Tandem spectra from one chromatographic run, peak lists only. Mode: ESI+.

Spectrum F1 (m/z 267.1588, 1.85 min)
Peak m/z  int
-------------------
81.0700   0.23
91.0542   0.21
93.0699   0.26
95.0491   0.22
97.0648   0.22
105.0700  0.22
107.0854  0.25
120.0810  0.29
121.0645  0.27
123.0805  0.33
135.0807  0.32
147.0798  0.21
149.0963  0.25
161.0962  0.36
163.1119  0.28
189.1277  0.36
203.1436  0.29
209.1175  0.25
231.1389  0.37
249.1108  0.41
249.1473  0.48
267.1595  1.00

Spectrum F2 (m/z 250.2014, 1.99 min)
Peak m/z  int
-------------------
70.0654   0.42
79.9009   0.31
86.0967   0.81
105.0701  0.36
113.8837  0.27
120.0808  0.40
134.1040  0.28
151.0989  0.62
162.1361  0.37
174.1285  0.41
186.1348  0.32
190.1306  0.41
192.1390  0.44
204.0665  0.56
212.1732  0.30
232.1408  1.00
232.1698  0.96

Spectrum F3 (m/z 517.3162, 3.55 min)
Peak m/z  int
-------------------
81.0700   0.17
95.0855   0.25
105.0701  0.13
107.0856  0.25
109.1011  0.15
119.0855  0.25
121.1013  0.17
133.1012  0.19
135.0807  0.13
145.1013  0.18
157.1015  0.13
159.1171  0.18
161.1325  0.14
173.1324  0.26
185.1319  0.14
187.1474  0.17
189.1273  0.17
201.1274  0.13
213.1255  0.13
481.2996  0.16
499.3083  0.27
517.3184  1.00

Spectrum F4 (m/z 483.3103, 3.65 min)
Peak m/z  int
-------------------
69.0702   0.61
95.0856   0.43
97.0648   0.27
100.0758  0.27
107.0855  0.26
109.1010  0.17
113.0961  0.96
119.0856  0.31
121.1012  0.21
123.0803  0.23
133.1011  0.18
135.0804  0.19
137.0962  0.17
145.1010  0.20
173.1324  0.25
187.1481  0.21
189.1275  0.53
217.1224  0.23
387.2531  1.00
437.3054  0.18
465.3054  0.25
483.3166  0.75

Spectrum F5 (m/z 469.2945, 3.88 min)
Peak m/z  int
-------------------
81.0700   0.63
93.0699   0.50
95.0855   0.98
97.0648   0.44
105.0698  0.52
107.0855  1.00
109.1012  0.85
119.0856  0.79
121.1011  0.85
123.1167  0.45
133.1011  0.77
135.1166  0.50
145.1011  0.77
147.1167  0.65
157.1011  0.45
159.1169  0.82
161.1325  0.44
171.1168  0.61
173.1324  0.75
185.1324  0.45
187.1484  0.47
451.2753  0.52

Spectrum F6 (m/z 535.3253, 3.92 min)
Peak m/z  int
-------------------
95.0856   0.27
107.0854  0.29
119.0855  0.50
133.1015  0.37
145.1012  0.36
147.1166  0.28
157.1006  0.27
159.1166  0.39
161.0961  0.46
161.1326  0.48
171.1167  0.38
173.1324  0.66
175.1115  0.29
187.1480  0.46
189.1276  0.49
203.1423  0.40
207.1379  0.59
233.1533  0.26
453.3003  0.26
481.2945  1.00
499.3053  0.76
517.3170  0.79

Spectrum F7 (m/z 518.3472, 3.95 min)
Peak m/z  int
-------------------
93.0701   0.07
95.0492   0.08
95.0856   0.11
105.0697  0.11
107.0857  0.15
109.1010  0.07
119.0854  0.17
121.1009  0.10
123.0804  0.07
133.1010  0.11
145.1009  0.09
147.1166  0.11
159.1167  0.09
161.1320  0.08
173.1323  0.14
175.1477  0.07
185.1325  0.12
187.1474  0.08
295.0718  0.13
482.2992  0.09
500.3082  0.14
518.3510  1.00

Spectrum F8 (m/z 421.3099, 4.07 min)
Peak m/z  int
-------------------
81.0701   0.33
93.0701   0.21
95.0855   0.41
105.0700  0.20
107.0855  0.34
109.1012  0.34
113.0347  0.38
119.0855  0.25
121.1012  0.30
133.1012  0.27
135.1169  0.20
145.1012  0.27
157.1014  0.19
159.1168  0.21
161.1322  0.18
171.1168  0.23
173.1323  0.19
185.1325  0.23
187.1481  0.23
403.2194  0.41
403.3029  0.26
421.3135  1.00

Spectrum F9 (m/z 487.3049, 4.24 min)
Peak m/z  int
-------------------
81.0700   0.56
93.0700   0.44
95.0855   0.91
107.0854  0.83
109.1011  0.92
119.0854  0.72
121.1012  0.84
123.0804  0.42
133.1011  0.62
135.0803  0.40
135.1166  0.47
145.1012  0.55
147.1170  0.54
159.1168  0.62
161.1323  0.44
173.1323  0.53
175.1481  0.39
187.1482  0.45
201.1274  0.41
321.2069  0.51
469.3328  0.40
487.3016  1.00

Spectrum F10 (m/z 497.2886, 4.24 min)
Peak m/z  int
-------------------
81.0701   0.11
95.0855   0.12
105.0699  0.15
107.0855  0.21
109.0651  0.12
109.1012  0.21
119.0852  0.19
121.1012  0.13
123.0803  0.14
131.0854  0.12
133.1013  0.13
135.0801  0.12
145.1012  0.15
147.1165  0.11
159.1165  0.16
163.1118  0.11
171.1168  0.12
173.1320  0.14
187.1482  0.15
451.2836  0.15
479.2796  0.22
497.2860  1.00

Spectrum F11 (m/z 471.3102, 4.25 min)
Peak m/z  int
-------------------
69.0701   0.39
81.0700   0.67
93.0699   0.46
95.0855   0.90
107.0855  0.89
109.1012  0.72
119.0855  0.73
121.1011  0.78
131.0855  0.41
133.1010  0.65
135.1167  0.43
145.1011  0.58
147.1167  0.54
157.1013  0.39
159.1169  0.63
161.1326  0.39
171.1165  0.45
173.1324  0.61
185.1324  0.38
187.1480  0.47
453.2942  0.59
471.3076  1.00

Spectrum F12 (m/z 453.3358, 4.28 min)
Peak m/z  int
-------------------
69.0702   0.46
81.0701   0.60
93.0699   0.45
95.0855   1.00
105.0699  0.36
107.0855  0.81
109.1012  0.81
119.0855  0.60
121.1012  0.75
123.1168  0.44
133.1011  0.53
135.1168  0.58
145.1010  0.54
147.1168  0.45
159.1169  0.58
161.1324  0.43
171.1170  0.38
173.1324  0.67
185.1324  0.45
187.1481  0.53
435.2814  0.41
453.3409  0.51

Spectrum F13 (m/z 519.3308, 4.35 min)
Peak m/z  int
-------------------
93.0700   0.49
95.0855   0.89
105.0699  0.56
107.0855  0.83
109.1011  0.61
119.0855  1.00
121.1010  0.77
133.1011  0.74
145.1012  0.74
147.1170  0.53
159.1166  0.74
171.1168  0.55
173.1325  0.80
175.1482  0.92
185.1322  0.60
187.1481  0.85
189.1635  0.67
199.1479  0.52
201.1636  0.49
203.1433  0.62
283.1538  0.73
501.3252  0.48

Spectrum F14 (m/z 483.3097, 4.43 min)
Peak m/z  int
-------------------
81.0700   0.26
93.0699   0.26
95.0855   0.45
107.0855  0.43
109.1012  0.36
119.0855  0.47
121.1011  0.50
133.1010  0.37
145.1010  0.50
147.1167  0.26
159.1167  0.30
161.0959  0.49
171.1171  0.30
173.1321  0.34
185.1322  0.33
187.1481  0.44
201.1633  0.30
257.1900  0.25
419.2950  0.41
437.3080  0.29
465.3033  0.35
483.3155  1.00

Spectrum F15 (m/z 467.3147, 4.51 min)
Peak m/z  int
-------------------
81.0701   0.38
93.0698   0.32
95.0855   0.48
107.0855  0.51
109.1012  0.48
119.0856  0.52
121.1012  0.46
133.1010  0.43
135.1167  0.33
145.1012  0.54
147.1169  0.34
159.1168  0.38
161.1327  0.30
173.1326  0.46
175.1481  0.51
187.1479  0.39
199.1482  0.31
201.1637  0.40
403.3002  0.31
421.3114  0.42
449.3075  0.51
467.3213  1.00

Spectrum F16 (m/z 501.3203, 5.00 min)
Peak m/z  int
-------------------
81.0701   0.16
95.0855   0.22
107.0854  0.24
109.1011  0.20
119.0855  0.19
121.1010  0.17
133.1010  0.18
145.1015  0.14
147.1167  0.17
149.1325  1.00
159.1168  0.16
161.1324  0.14
173.1324  0.20
175.1479  0.15
185.1323  0.14
187.1480  0.18
191.1430  0.49
205.1586  0.16
437.3054  0.25
465.2988  0.15
483.3115  0.66
501.3162  0.59

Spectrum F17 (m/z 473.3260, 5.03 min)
Peak m/z  int
-------------------
69.0702   0.43
81.0700   0.72
93.0700   0.45
95.0855   1.00
105.0698  0.41
107.0855  0.78
109.1012  0.89
119.0855  0.64
121.1011  0.69
123.1168  0.43
133.1012  0.75
135.1167  0.58
145.1010  0.59
147.1168  0.60
159.1167  0.58
161.1325  0.41
173.1324  0.51
175.1480  0.42
187.1478  0.50
189.1638  0.51
203.1795  0.38
455.3092  0.36

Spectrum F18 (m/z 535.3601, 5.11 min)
Peak m/z  int
-------------------
86.0965   0.12
104.1068  0.03
124.9997  0.06
184.0732  1.00
185.0768  0.23
409.3283  0.05
535.3660  0.08

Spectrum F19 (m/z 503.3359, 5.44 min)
Peak m/z  int
-------------------
69.0701   0.23
81.0699   0.38
93.0701   0.30
95.0856   0.55
107.0853  0.42
109.1012  0.52
119.0857  0.34
121.1010  0.51
123.0806  0.19
133.1013  0.38
135.0802  0.21
135.1167  0.31
145.1013  0.29
147.1168  0.29
149.0961  0.20
159.1169  0.32
161.1326  0.25
173.1325  0.22
175.1481  0.21
467.3138  0.19
485.3281  0.46
503.3414  1.00

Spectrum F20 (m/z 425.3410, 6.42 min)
Peak m/z  int
-------------------
69.0702   1.00
81.0700   0.66
83.0857   0.51
93.0700   0.34
95.0856   0.93
105.0699  0.32
107.0856  0.54
109.1012  0.75
119.0855  0.40
121.1012  0.53
123.1167  0.32
133.1010  0.50
135.1168  0.43
145.1011  0.39
147.1169  0.37
149.1325  0.27
159.1167  0.36
161.1326  0.43
165.0912  0.69
187.1481  0.33
189.1641  0.31
407.3365  0.45

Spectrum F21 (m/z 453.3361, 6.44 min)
Peak m/z  int
-------------------
81.0700   0.49
95.0855   1.00
107.0855  0.80
109.1011  0.85
119.0855  0.50
121.1012  0.81
133.1010  0.46
135.1167  0.44
145.1010  0.37
147.1168  0.45
149.1324  0.39
159.1169  0.35
163.1479  0.35
175.1480  0.49
177.1637  0.51
187.1481  0.50
189.1636  0.60
201.1637  0.55
203.1794  0.66
407.3317  0.45
435.3267  0.34
453.3403  0.98

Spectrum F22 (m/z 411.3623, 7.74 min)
Peak m/z  int
-------------------
69.0702   0.84
81.0700   0.41
83.0857   0.27
93.0699   0.30
95.0856   1.00
107.0855  0.64
109.1012  0.55
119.0856  0.32
121.1012  0.57
123.1167  0.24
133.1011  0.23
135.1168  0.38
149.1325  0.51
161.1326  0.27
163.1482  0.86
175.1481  0.31
177.1637  0.33
189.1639  0.39
203.1795  0.35
231.2109  0.20
393.3085  0.21
411.3657  0.87

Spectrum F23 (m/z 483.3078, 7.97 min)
Peak m/z  int
-------------------
95.0856   0.02
357.2402  0.62
453.3703  0.38
465.3378  0.02
483.3089  1.00

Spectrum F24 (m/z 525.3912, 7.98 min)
Peak m/z  int
-------------------
83.0105   0.03
273.1461  0.04
277.0474  0.15
289.0471  0.15
317.0797  0.12
331.0951  0.04
332.1021  0.19
333.1098  1.00
387.1551  0.07
401.1726  0.15
413.1708  0.13
456.2280  0.21
457.2346  0.09
465.3745  0.04
484.3467  0.10
525.3945  0.71

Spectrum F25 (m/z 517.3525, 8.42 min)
Peak m/z  int
-------------------
62.9822   0.25
81.0701   0.04
111.0894  0.04
165.0882  0.09
209.1154  0.05
237.2332  0.04
239.1250  0.05
247.9523  0.05
261.1448  0.28
275.1619  0.08
430.2621  0.05
517.3479  1.00

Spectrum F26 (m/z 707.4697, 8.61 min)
Peak m/z  int
-------------------
96.0179   0.07
108.0584  0.03
116.9957  0.04
209.1147  1.00
230.0564  0.04
235.1307  0.10
265.1410  0.41
293.1352  0.07
295.1499  0.09
330.9561  0.05
349.2355  0.06
365.2281  0.13
450.8124  0.04
454.8552  0.04
460.8357  0.04

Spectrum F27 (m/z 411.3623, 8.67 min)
Peak m/z  int
-------------------
57.0704   0.27
69.0702   0.91
71.0859   0.23
81.0700   0.60
83.0857   0.39
95.0856   0.72
97.1011   0.21
105.0699  0.22
107.0856  0.40
109.1013  0.46
121.1013  0.28
123.1169  0.30
133.1010  0.27
135.1166  0.23
145.1012  0.28
147.1166  0.37
149.1325  0.30
157.1015  0.29
159.1167  0.41
173.1323  0.24
393.3528  0.71
411.3679  1.00

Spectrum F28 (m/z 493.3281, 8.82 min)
Peak m/z  int
-------------------
54.0468   0.02
64.0721   0.03
91.0451   0.02
105.0309  0.07
119.9153  0.02
138.1200  0.03
161.0588  0.03
175.0729  0.03
201.1254  0.03
202.1322  0.04
215.1046  0.06
215.1407  0.06
235.9384  0.03
257.1519  0.21
258.1584  0.05
259.1670  0.26
286.3329  0.03
380.4051  0.03
452.3187  0.07
493.3288  1.00

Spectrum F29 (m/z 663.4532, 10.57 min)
Peak m/z  int
-------------------
57.0705   0.20
119.1394  0.03
327.0773  0.17
383.1399  0.47
439.2035  0.61
495.2658  1.00
551.3294  0.35
587.9422  0.04
590.4373  0.04
607.3950  0.05
611.6639  0.04

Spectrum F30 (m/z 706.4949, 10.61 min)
Peak m/z  int
-------------------
53.0168   0.03
57.0703   0.19
115.8597  0.04
279.0840  0.04
327.0782  0.06
383.1405  0.36
395.4000  0.05
401.1758  0.05
439.2034  0.61
495.2656  1.00
551.3295  0.45
607.3889  0.30
663.4498  0.10

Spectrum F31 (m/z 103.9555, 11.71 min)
Peak m/z  int
-------------------
58.0656   0.03
60.0812   0.45
62.9294   1.00

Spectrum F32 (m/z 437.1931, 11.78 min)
Peak m/z  int
-------------------
184.8885  0.11
228.0277  0.06
312.3107  0.05
335.8515  0.06
379.4277  0.06
437.1891  1.00

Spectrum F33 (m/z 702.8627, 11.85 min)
Peak m/z  int
-------------------
90.9766   0.45
158.9640  0.58
226.9514  1.00
294.9392  0.04
362.9259  0.13

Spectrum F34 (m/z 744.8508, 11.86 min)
Peak m/z  int
-------------------
64.9777   0.49
90.9765   0.04
158.9645  0.05
200.9521  1.00
226.9512  0.06
336.9272  0.27
404.9152  0.06

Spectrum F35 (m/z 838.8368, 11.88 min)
Peak m/z  int
-------------------
68.0058   0.08
90.9768   0.36
149.0516  0.09
158.9639  0.54
226.9518  1.00
287.2546  0.08
362.9279  0.13
430.9141  0.13
504.9982  0.09
506.2537  0.09
610.1032  0.09
768.6850  0.11

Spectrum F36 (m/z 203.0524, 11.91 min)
Peak m/z  int
-------------------
111.9685  0.10
129.9789  0.06
143.0287  0.04
203.0514  1.00

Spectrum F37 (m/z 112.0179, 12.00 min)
Peak m/z  int
-------------------
70.9421   1.00
88.9524   0.71
89.0019   0.41
98.0072   0.17
106.9629  0.18

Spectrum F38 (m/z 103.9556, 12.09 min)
Peak m/z  int
-------------------
58.0656   0.03
60.9869   0.05
62.9295   0.44
78.9972   0.15
97.0076   1.00
99.0032   0.09

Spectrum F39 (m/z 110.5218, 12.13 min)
Peak m/z  int
-------------------
69.9336   0.03
72.9374   0.04
77.9989   0.17
87.0041   1.00
88.0042   0.24
90.9477   0.04
96.0093   0.08
97.0095   0.11

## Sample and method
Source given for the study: environmental samples
MS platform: Q Exactive
Preparation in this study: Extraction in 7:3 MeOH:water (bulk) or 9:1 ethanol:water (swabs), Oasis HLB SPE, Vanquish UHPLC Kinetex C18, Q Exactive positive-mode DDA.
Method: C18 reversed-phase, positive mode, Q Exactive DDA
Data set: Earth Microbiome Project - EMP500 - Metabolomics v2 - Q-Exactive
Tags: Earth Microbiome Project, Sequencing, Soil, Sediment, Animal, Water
